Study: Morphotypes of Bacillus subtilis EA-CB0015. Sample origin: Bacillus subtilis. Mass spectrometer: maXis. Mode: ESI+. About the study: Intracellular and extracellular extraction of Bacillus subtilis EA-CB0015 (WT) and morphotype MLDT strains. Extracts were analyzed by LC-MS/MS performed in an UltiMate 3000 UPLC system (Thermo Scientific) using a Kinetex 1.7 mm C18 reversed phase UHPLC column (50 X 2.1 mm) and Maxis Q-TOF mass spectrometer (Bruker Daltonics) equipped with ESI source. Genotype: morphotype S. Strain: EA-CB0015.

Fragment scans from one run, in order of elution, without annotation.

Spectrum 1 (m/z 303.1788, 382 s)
137.0124 (I=7); 153.0045 (I=5)
155.0196 (I=19); 157.0007 (I=7)
171.0151 (I=100); 172.0165 (I=5)
221.1016 (I=19); 237.0970 (I=21)

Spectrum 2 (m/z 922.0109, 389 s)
114.0575 (I=3); 124.0852 (I=4)
136.0676 (I=8); 200.8980 (I=3)
247.9362 (I=3); 301.1381 (I=5)
313.9405 (I=4); 348.0628 (I=7)
349.1567 (I=3); 359.1769 (I=4)
469.1801 (I=4); 499.3643 (I=11)
501.3178 (I=4); 507.2691 (I=8)
526.2630 (I=4); 535.1793 (I=4)
565.9427 (I=5); 789.9941 (I=7)
790.9977 (I=4); 852.5928 (I=4)
922.0129 (I=100)

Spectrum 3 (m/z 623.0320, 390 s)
204.9746 (I=4); 245.9375 (I=4)
269.9363 (I=6); 287.9475 (I=4)
289.9401 (I=8); 290.9283 (I=6)
331.9515 (I=10); 351.9566 (I=8)
353.9528 (I=4); 371.9648 (I=4)
391.9736 (I=4); 393.9678 (I=23)
395.9615 (I=4); 413.9732 (I=13)
415.9691 (I=14); 455.9865 (I=19)
457.9784 (I=6); 475.9918 (I=24)
477.9870 (I=37); 478.9878 (I=4)
540.0053 (I=94); 541.0085 (I=11)
558.0157 (I=33); 559.0205 (I=5)
623.0310 (I=100)

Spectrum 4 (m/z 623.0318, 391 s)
125.9942 (I=7); 287.9441 (I=4)
289.9426 (I=8); 311.9494 (I=4)
329.9565 (I=4); 331.9496 (I=11)
351.9602 (I=8); 353.9534 (I=6)
393.9686 (I=26); 395.9679 (I=5)
413.9761 (I=16); 415.9729 (I=15)
455.9844 (I=23); 457.9851 (I=9)
475.9950 (I=22); 477.9884 (I=41)
478.9863 (I=5); 540.0053 (I=100)
541.0079 (I=14); 558.0147 (I=29)
559.0240 (I=5); 623.0320 (I=96)

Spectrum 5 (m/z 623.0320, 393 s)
274.9302 (I=4); 289.9424 (I=7)
291.9343 (I=5); 331.9511 (I=11)
351.9575 (I=10); 353.9510 (I=5)
393.9683 (I=23); 395.9665 (I=4)
413.9757 (I=16); 415.9698 (I=13)
455.9857 (I=20); 457.9818 (I=7)
475.9911 (I=25); 477.9854 (I=35)
478.9893 (I=6); 540.0048 (I=100)
541.0063 (I=12); 558.0132 (I=32)
623.0294 (I=99)

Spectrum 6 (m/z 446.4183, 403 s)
132.1037 (I=10); 146.1220 (I=4)
194.1403 (I=5); 296.3248 (I=3)
340.3578 (I=44); 341.3654 (I=10)
384.3802 (I=76); 385.3835 (I=23)
386.3835 (I=3); 428.4066 (I=3)
446.4176 (I=100)

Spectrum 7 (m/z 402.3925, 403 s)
102.0961 (I=11); 340.3547 (I=100)
341.3577 (I=19); 384.3795 (I=8)
402.3916 (I=93)

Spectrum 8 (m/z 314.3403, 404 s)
146.0231 (I=3); 157.1041 (I=3)
190.9661 (I=3); 198.2359 (I=3)
217.2043 (I=4); 246.9608 (I=4)
296.3266 (I=26); 297.3246 (I=7)
312.3403 (I=3); 314.3399 (I=100)

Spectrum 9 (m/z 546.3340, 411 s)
263.0456 (I=13); 319.1104 (I=36)
320.1098 (I=7); 375.1701 (I=100)
376.1732 (I=25); 431.2328 (I=26)
432.2376 (I=6)

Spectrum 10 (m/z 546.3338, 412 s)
263.0455 (I=9); 264.0498 (I=4)
319.1091 (I=38); 320.1084 (I=7)
375.1687 (I=100); 376.1747 (I=28)
431.2336 (I=24); 432.2324 (I=5)
487.2916 (I=6)

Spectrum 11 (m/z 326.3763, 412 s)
98.0709 (I=2); 107.0810 (I=3)
116.0663 (I=2); 135.1190 (I=3)
152.1083 (I=5); 154.9619 (I=2)
175.1204 (I=3); 184.2055 (I=3)
186.2213 (I=39); 187.2046 (I=3)
187.2271 (I=8); 190.9675 (I=4)
206.9390 (I=3); 223.1070 (I=3)
268.8534 (I=2); 281.1379 (I=2)
290.1490 (I=3); 302.9635 (I=3)
324.3080 (I=3); 326.3743 (I=100)

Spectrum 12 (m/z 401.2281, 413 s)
98.9658 (I=7); 115.9695 (I=8)
117.9638 (I=10); 129.0200 (I=29)
130.0500 (I=7); 139.0033 (I=10)
148.9685 (I=5); 149.9905 (I=5)
151.9867 (I=5); 157.0154 (I=9)
170.9167 (I=5); 179.1053 (I=5)
185.0844 (I=10); 188.9239 (I=7)
220.1012 (I=6); 231.1001 (I=5)
246.9505 (I=4); 249.0914 (I=6)
253.1432 (I=21); 254.9244 (I=5)
283.2628 (I=7); 321.0905 (I=6)
338.3341 (I=9); 339.3423 (I=5)
339.9888 (I=6); 340.3158 (I=5)
340.3553 (I=22); 341.3545 (I=12)
354.2334 (I=6); 356.2294 (I=5)
372.1857 (I=5); 372.2496 (I=29)
383.3674 (I=5); 384.2455 (I=5)
399.3010 (I=12); 401.2282 (I=100)

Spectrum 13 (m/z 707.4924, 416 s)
95.0898 (I=2); 109.1067 (I=4)
111.1241 (I=3); 125.1376 (I=1)
137.1312 (I=3); 139.1379 (I=2)
165.1704 (I=2); 179.1287 (I=2)
191.1089 (I=2); 195.0051 (I=6)
204.0491 (I=1); 207.2099 (I=2)
219.2130 (I=3); 239.2391 (I=4)
244.2310 (I=2); 272.1165 (I=1)
298.8527 (I=1); 299.2603 (I=3)
300.2636 (I=1); 311.2898 (I=1)
370.2357 (I=2); 465.2352 (I=2)
471.2478 (I=1); 484.0357 (I=1)
507.2729 (I=9); 508.2758 (I=2)
535.4780 (I=3); 537.4837 (I=22)
538.4894 (I=9); 539.5151 (I=2)
551.2797 (I=2); 551.5039 (I=3)
552.4992 (I=2); 598.2790 (I=2)
707.4908 (I=100)

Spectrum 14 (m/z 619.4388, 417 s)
289.9408 (I=4); 331.9532 (I=7)
333.9437 (I=3); 351.9579 (I=6)
353.9526 (I=3); 391.9818 (I=4)
393.9696 (I=11); 413.9777 (I=10)
415.9698 (I=9); 455.9859 (I=11)
457.9792 (I=3); 475.9935 (I=11)
477.9885 (I=24); 478.9944 (I=2)
540.0056 (I=54); 541.0110 (I=4)
558.0188 (I=19); 619.4399 (I=100)

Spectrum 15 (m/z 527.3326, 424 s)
98.9883 (I=6); 155.0111 (I=15)
173.0219 (I=8); 355.3181 (I=100)
356.3227 (I=24)

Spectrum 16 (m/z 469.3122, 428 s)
117.0728 (I=7); 133.1004 (I=11)
147.0699 (I=5); 160.0183 (I=7)
163.0849 (I=8); 185.0423 (I=100)
185.0961 (I=6); 186.0484 (I=12)
194.0899 (I=6); 202.0007 (I=8)
202.9664 (I=6); 216.0512 (I=6)
277.1046 (I=5); 281.0974 (I=6)
284.9984 (I=5); 337.1184 (I=5)
384.2500 (I=6); 429.1552 (I=6)
469.3108 (I=34)

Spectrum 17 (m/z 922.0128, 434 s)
136.0544 (I=4); 136.0769 (I=5)
189.1097 (I=4); 256.2665 (I=5)
275.1614 (I=5); 371.2058 (I=4)
416.2337 (I=5); 438.2028 (I=4)
499.3506 (I=8); 507.2609 (I=12)
508.2693 (I=4); 512.8560 (I=5)
557.2968 (I=6); 607.9517 (I=5)
677.9786 (I=4); 922.0124 (I=100)

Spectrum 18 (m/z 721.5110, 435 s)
156.9468 (I=4); 161.0574 (I=5)
175.0383 (I=4); 181.9626 (I=5)
195.0006 (I=24); 196.0071 (I=9)
197.0120 (I=6); 207.2150 (I=5)
239.0869 (I=4); 285.9165 (I=5)
299.2684 (I=5); 313.2367 (I=11)
313.2707 (I=8); 353.2661 (I=5)
365.1916 (I=5); 394.2864 (I=11)
395.2884 (I=5); 489.2790 (I=4)
507.2623 (I=7); 524.4892 (I=7)
551.4995 (I=61); 552.5037 (I=9)
721.5070 (I=100)

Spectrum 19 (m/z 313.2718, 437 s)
95.0908 (I=31); 96.0944 (I=6)
97.1044 (I=3); 103.0787 (I=11)
109.1047 (I=19); 110.0822 (I=4)
111.1119 (I=4); 121.1032 (I=9)
123.0940 (I=3); 123.1191 (I=3)
125.0986 (I=4); 135.0411 (I=3)
135.1175 (I=3); 137.1324 (I=8)
139.1151 (I=6); 145.1222 (I=6)
149.1373 (I=7); 159.1343 (I=3)
173.1546 (I=8); 187.1691 (I=6)
200.1992 (I=4); 201.1828 (I=5)
222.1080 (I=5); 237.2247 (I=6)
239.2342 (I=10); 257.2457 (I=37)
258.2524 (I=9); 271.1194 (I=4)
272.0742 (I=4); 275.2521 (I=4)
313.2708 (I=100)

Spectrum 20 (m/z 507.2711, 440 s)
97.1088 (I=3); 102.0611 (I=10)
107.0869 (I=4); 135.1234 (I=4)
152.1068 (I=3); 164.9155 (I=3)
177.1604 (I=4); 182.1374 (I=3)
183.1153 (I=7); 185.1680 (I=5)
187.0987 (I=5); 195.1757 (I=5)
199.1799 (I=20); 201.1206 (I=15)
202.1236 (I=9); 214.1681 (I=3)
227.1770 (I=16); 228.1859 (I=5)
229.1155 (I=5); 243.1368 (I=8)
245.1862 (I=7); 285.1377 (I=3)
297.2017 (I=3); 324.2193 (I=10)
328.1868 (I=6); 342.2048 (I=7)
359.1775 (I=12); 360.2096 (I=4)
395.2513 (I=5); 413.2543 (I=3)
437.3065 (I=3); 441.2797 (I=3)
455.3033 (I=4); 504.3963 (I=3)
505.3995 (I=4); 507.2694 (I=100)

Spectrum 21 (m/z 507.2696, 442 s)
102.0583 (I=3); 109.1041 (I=2)
132.1050 (I=3); 154.1595 (I=6)
170.1067 (I=3); 177.1608 (I=2)
185.1624 (I=5); 195.1799 (I=2)
199.1774 (I=11); 200.1856 (I=4)
201.1232 (I=8); 212.1994 (I=2)
213.1604 (I=8); 215.1046 (I=3)
227.1770 (I=14); 229.1169 (I=10)
250.2102 (I=2); 254.2341 (I=2)
263.2256 (I=2); 281.1399 (I=2)
283.2267 (I=2); 285.1421 (I=2)
314.2023 (I=2); 324.2127 (I=8)
328.1884 (I=7); 359.0204 (I=2)
359.1827 (I=8); 360.2093 (I=2)
437.2948 (I=2); 441.2705 (I=4)
455.2938 (I=2); 457.2691 (I=2)
469.2638 (I=2); 475.2616 (I=2)
505.2454 (I=5); 507.2712 (I=100)

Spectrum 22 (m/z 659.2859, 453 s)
137.0606 (I=1); 153.0459 (I=2)
163.1147 (I=2); 204.1768 (I=2)
219.1390 (I=1); 220.1338 (I=1)
243.9465 (I=2); 246.9415 (I=1)
261.1741 (I=2); 267.1202 (I=8)
268.1279 (I=2); 270.8605 (I=1)
323.1523 (I=2); 323.1834 (I=11)
324.1889 (I=2); 335.2243 (I=3)
338.0262 (I=2); 370.3387 (I=1)
391.1728 (I=1); 433.1922 (I=3)
461.2238 (I=2); 583.2548 (I=2)
659.2823 (I=100)

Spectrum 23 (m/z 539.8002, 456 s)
98.9887 (I=4); 132.1031 (I=9)
155.0120 (I=11); 245.1889 (I=6)
247.0535 (I=8); 338.2357 (I=4)
369.3341 (I=100); 370.3389 (I=29)
483.1995 (I=5); 497.1964 (I=4)
537.4872 (I=7)

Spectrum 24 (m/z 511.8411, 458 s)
97.1058 (I=12); 102.0595 (I=19)
130.0511 (I=18); 132.1006 (I=16)
173.0211 (I=11); 183.1138 (I=18)
185.1629 (I=15); 199.1810 (I=100)
200.1823 (I=19); 201.1229 (I=71)
202.1283 (I=10); 209.1905 (I=60)
210.1908 (I=18); 213.1579 (I=19)
215.1026 (I=23); 226.2155 (I=14)
227.1746 (I=90); 228.1776 (I=10)
229.1184 (I=53); 245.1852 (I=25)
310.2367 (I=21); 328.1843 (I=63)
328.2404 (I=11); 329.1928 (I=12)
338.2282 (I=46); 339.2284 (I=12)
341.3032 (I=60); 342.2013 (I=31)
356.2414 (I=32); 360.2070 (I=12)
395.2653 (I=14); 413.2755 (I=14)
441.2719 (I=26); 451.3171 (I=19)
455.2950 (I=12); 469.3242 (I=20)

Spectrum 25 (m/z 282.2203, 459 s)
121.1016 (I=4); 134.0773 (I=3)
134.0994 (I=74); 159.9700 (I=3)
187.1108 (I=3); 191.1906 (I=3)
210.1259 (I=5); 211.1376 (I=18)
282.2190 (I=100)

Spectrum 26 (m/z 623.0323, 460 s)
287.9473 (I=4); 289.9429 (I=5)
290.9271 (I=5); 331.9521 (I=11)
351.9625 (I=9); 393.9681 (I=20)
413.9748 (I=14); 415.9719 (I=16)
455.9860 (I=20); 457.9809 (I=6)
475.9963 (I=20); 477.9890 (I=33)
478.9836 (I=5); 540.0069 (I=100)
541.0079 (I=13); 558.0188 (I=32)
623.0320 (I=83)

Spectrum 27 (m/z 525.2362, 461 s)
95.0901 (I=4); 97.1069 (I=3)
105.0722 (I=4); 109.0605 (I=2)
109.1033 (I=9); 129.0916 (I=3)
133.1030 (I=26); 135.0888 (I=2)
137.0986 (I=2); 143.0292 (I=2)
147.0843 (I=8); 149.0974 (I=20)
150.1010 (I=5); 153.0882 (I=2)
154.0995 (I=2); 155.0076 (I=2)
171.1034 (I=5); 173.1055 (I=2)
213.1669 (I=3); 217.1218 (I=3)
217.1601 (I=2); 227.1375 (I=2)
229.0793 (I=2); 233.1139 (I=4)
255.1727 (I=4); 291.0725 (I=3)
301.1779 (I=4); 319.1889 (I=6)
355.3132 (I=5); 369.3351 (I=2)
377.1398 (I=2); 489.2547 (I=5)
490.2437 (I=3); 523.3546 (I=2)
523.4742 (I=8); 525.2363 (I=100)

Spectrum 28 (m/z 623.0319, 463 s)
245.9388 (I=4); 269.9340 (I=5)
287.9445 (I=4); 289.9402 (I=6)
291.9395 (I=5); 323.2550 (I=6)
331.9500 (I=10); 351.9558 (I=9)
353.9522 (I=4); 373.9609 (I=4)
393.9677 (I=23); 395.9594 (I=5)
413.9758 (I=15); 415.9727 (I=14)
455.9847 (I=22); 457.9838 (I=9)
475.9935 (I=24); 477.9878 (I=39)
540.0047 (I=100); 541.0068 (I=15)
558.0142 (I=37); 559.0162 (I=5)
623.0320 (I=82)

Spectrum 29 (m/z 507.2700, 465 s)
115.0816 (I=6); 133.1063 (I=5)
142.0844 (I=5); 209.0778 (I=4)
211.0955 (I=5); 226.0629 (I=5)
226.2219 (I=4); 229.0137 (I=5)
232.1723 (I=6); 239.0699 (I=4)
283.7722 (I=4); 309.1711 (I=4)
349.2727 (I=4); 439.8029 (I=4)
477.9211 (I=4); 505.2129 (I=4)
507.2689 (I=100)

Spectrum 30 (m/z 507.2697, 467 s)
107.0838 (I=4); 115.0763 (I=3)
135.1189 (I=4); 147.0792 (I=3)
152.0374 (I=5); 173.1369 (I=3)
177.1408 (I=3); 197.0729 (I=4)
220.1242 (I=3); 235.0137 (I=4)
252.0876 (I=5); 257.2518 (I=3)
263.1270 (I=3); 288.2635 (I=5)
295.1521 (I=4); 359.1526 (I=3)
507.2711 (I=100)

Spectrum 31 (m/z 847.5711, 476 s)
381.2957 (I=70); 382.3015 (I=15)
489.2599 (I=100); 490.2639 (I=31)
491.2639 (I=5); 507.2701 (I=6)

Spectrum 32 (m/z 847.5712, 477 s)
381.2947 (I=65); 382.3004 (I=12)
383.3492 (I=12); 467.3009 (I=8)
489.2582 (I=100); 490.2633 (I=33)
491.2644 (I=5); 507.2651 (I=6)

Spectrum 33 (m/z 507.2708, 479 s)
177.0918 (I=6); 246.0696 (I=4)
328.1501 (I=3); 328.8162 (I=4)
335.2205 (I=4); 357.2229 (I=3)
359.1806 (I=4); 369.7963 (I=3)
407.0965 (I=4); 421.8043 (I=3)
432.3835 (I=4); 507.2719 (I=100)

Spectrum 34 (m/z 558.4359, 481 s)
256.2625 (I=100); 257.2659 (I=14)
383.3526 (I=4); 558.4362 (I=31)

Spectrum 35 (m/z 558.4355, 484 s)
256.2626 (I=100); 257.2655 (I=18)
558.4351 (I=30)

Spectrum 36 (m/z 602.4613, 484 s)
146.1184 (I=7); 256.2636 (I=16)
300.2866 (I=100); 301.2915 (I=21)
540.4230 (I=6); 602.4617 (I=60)

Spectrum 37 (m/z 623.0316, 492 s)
287.9423 (I=4); 289.9421 (I=7)
331.9527 (I=9); 351.9597 (I=9)
352.9445 (I=4); 353.9522 (I=4)
373.9638 (I=4); 393.9697 (I=19)
395.9637 (I=4); 413.9751 (I=14)
415.9702 (I=13); 455.9866 (I=17)
457.9833 (I=5); 475.9916 (I=21)
477.9896 (I=35); 478.9828 (I=5)
540.0045 (I=92); 541.0075 (I=13)
558.0154 (I=32); 623.0323 (I=100)

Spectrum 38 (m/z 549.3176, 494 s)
95.0913 (I=1); 109.1079 (I=1)
123.0898 (I=1); 155.0895 (I=1)
167.0658 (I=2); 174.0343 (I=1)
179.0725 (I=1); 197.0813 (I=1)
207.0624 (I=1); 211.0948 (I=1)
237.0745 (I=1); 253.1437 (I=1)
263.0431 (I=1); 267.1172 (I=1)
287.1587 (I=1); 302.0690 (I=1)
310.9799 (I=1); 315.0980 (I=1)
315.1539 (I=3); 316.1573 (I=1)
343.3017 (I=1); 370.2458 (I=1)
379.1942 (I=1); 383.2302 (I=1)
401.2277 (I=15); 402.2358 (I=3)
493.9996 (I=1); 495.0196 (I=1)
505.2836 (I=1); 549.3171 (I=100)

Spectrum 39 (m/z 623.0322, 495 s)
125.9933 (I=5); 247.9315 (I=4)
269.9366 (I=4); 287.9453 (I=6)
289.9434 (I=7); 290.9277 (I=5)
291.9349 (I=5); 331.9523 (I=10)
349.9612 (I=4); 351.9596 (I=9)
353.9546 (I=7); 373.9597 (I=4)
391.9721 (I=6); 393.9686 (I=26)
413.9752 (I=14); 415.9708 (I=14)
455.9864 (I=19); 457.9836 (I=7)
475.9922 (I=23); 477.9883 (I=43)
478.9871 (I=6); 540.0051 (I=100)
541.0087 (I=13); 558.0166 (I=37)
623.0305 (I=87)

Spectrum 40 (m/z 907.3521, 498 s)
119.0829 (I=1); 120.0942 (I=1)
143.0894 (I=1); 515.1983 (I=1)
549.3255 (I=1); 739.4510 (I=1)
768.2892 (I=1); 769.2881 (I=1)
808.3236 (I=1); 809.3233 (I=1)
885.3717 (I=1); 886.3738 (I=2)
887.3979 (I=1); 888.3849 (I=1)
907.3533 (I=100)
